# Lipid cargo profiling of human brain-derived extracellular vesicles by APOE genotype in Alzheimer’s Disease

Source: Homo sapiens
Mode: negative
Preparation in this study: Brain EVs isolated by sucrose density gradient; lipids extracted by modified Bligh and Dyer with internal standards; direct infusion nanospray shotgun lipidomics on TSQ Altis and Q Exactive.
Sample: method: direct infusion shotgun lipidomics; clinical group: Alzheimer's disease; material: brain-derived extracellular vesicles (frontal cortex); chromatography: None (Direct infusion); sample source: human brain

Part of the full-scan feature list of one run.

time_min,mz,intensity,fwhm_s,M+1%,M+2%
0.03,611.098,2.9e5,3,-,-
0.03,733.260,2.0e5,25,-,-
0.07,824.576,1.8e5,42,-,-
0.07,849.664,1.4e5,30,-,-
0.08,656.577,2.0e5,42,-,-
0.08,658.240,1.5e5,39,-,-
0.08,685.612,1.5e5,44,-,-
0.08,685.593,1.1e5,44,-,-
0.10,599.502,2.5e5,41,-,-
0.14,698.288,1.6e5,26,-,-
0.15,767.522,1.5e5,40,-,-
0.15,739.443,1.1e5,38,-,-
0.16,716.526,1.5e5,40,-,-
0.16,801.550,1.4e5,40,-,-
0.16,796.518,1.2e5,35,-,-
0.16,887.613,1.0e5,40,-,-
0.17,675.272,1.7e5,39,-,-
0.17,823.535,1.2e5,16,-,-
0.17,740.012,8.2e4,3,-,-
0.19,651.390,1.8e5,39,-,-
0.19,783.469,9.0e4,39,-,-
0.20,672.273,2.3e6,40,-,-
0.20,674.269,7.1e5,39,-,-
0.20,737.539,4.1e5,41,-,-
0.20,792.534,3.1e5,42,-,-
0.20,861.552,2.2e5,42,-,-
0.20,630.542,1.9e5,41,-,-
0.20,695.416,1.4e5,39,40,-
0.20,714.303,1.3e5,31,-,-
0.20,655.509,1.2e5,42,-,-
0.20,845.569,1.2e5,30,-,-
0.20,636.353,1.1e5,36,-,-
0.20,846.642,1.1e5,41,-,-
0.20,762.568,9.3e4,29,-,-
0.20,742.335,9.0e4,35,-,-
0.20,905.660,8.3e4,40,-,-
0.20,865.657,8.3e4,29,-,-
0.21,913.584,1.3e5,39,-,-
0.23,708.439,1.3e5,40,-,-
0.23,669.298,1.1e5,27,-,-
0.24,673.265,1.9e6,39,-,-
0.25,766.518,2.9e5,40,-,-
0.25,761.519,2.8e5,42,-,-
0.25,850.562,1.4e5,41,-,-
0.25,792.557,1.3e5,35,-,-
0.25,768.570,1.2e5,41,-,-
0.25,774.967,1.0e5,39,-,-
0.25,867.597,1.0e5,40,-,-
0.25,911.568,8.7e4,20,-,-
0.25,880.500,8.3e4,42,-,-
0.26,820.515,1.5e5,40,65,-
0.26,680.577,1.5e5,41,-,-
0.26,727.510,1.3e5,41,-,-
0.26,888.671,1.3e5,41,-,-
0.30,973.787,1.1e5,34,-,-
0.31,763.554,1.2e5,42,-,-
0.31,852.508,1.1e5,30,-,-
0.31,781.523,9.3e4,40,-,-
0.31,787.571,8.7e4,40,-,-
0.32,818.534,1.3e5,42,-,-
0.32,901.548,1.2e5,39,-,-
0.32,626.953,1.1e5,4,-,-
0.32,560.592,9.3e4,17,-,-
0.33,842.935,8.9e4,51,-,-
0.33,562.589,8.6e4,26,-,-
0.35,900.626,8.6e4,35,-,-
0.36,737.998,1.3e5,39,-,-
0.36,822.564,8.4e4,28,-,-
0.37,736.488,1.2e5,31,-,-
0.38,839.566,4.1e5,42,-,-
0.38,773.536,2.5e5,40,-,-
0.38,844.565,1.9e5,42,-,-
0.38,817.537,1.3e5,41,-,-
0.38,693.473,1.2e5,40,-,-
0.38,932.525,1.1e5,40,-,-
0.38,739.006,1.1e5,40,103,-
0.38,821.633,9.5e4,42,-,-
0.39,784.552,4.8e5,42,-,-
0.39,816.579,4.3e5,40,-,-
0.39,701.515,4.0e5,42,44,-
0.39,758.536,3.4e5,42,-,-
0.39,800.547,2.8e5,42,-,-
0.39,864.573,1.8e5,41,-,-
0.39,659.552,1.5e5,14,38,-
0.39,837.585,1.4e5,34,-,-
0.39,934.541,9.0e4,40,-,-
0.40,600.514,2.0e6,42,41,31
0.40,787.535,6.6e5,42,-,-
0.40,849.550,3.0e5,42,-,-
0.40,866.594,1.8e5,35,-,-
0.40,822.531,1.7e5,40,-,-
0.40,680.512,1.4e5,31,-,-
0.40,833.521,1.2e5,40,-,-
0.40,804.519,1.1e5,41,-,-
0.40,810.567,9.4e4,42,-,-
0.41,788.547,6.3e6,42,48,-
0.41,671.269,6.2e6,40,-,-
0.41,794.549,2.9e6,42,50,-
0.41,682.593,6.9e5,42,47,29
0.41,628.546,5.7e5,42,44,-
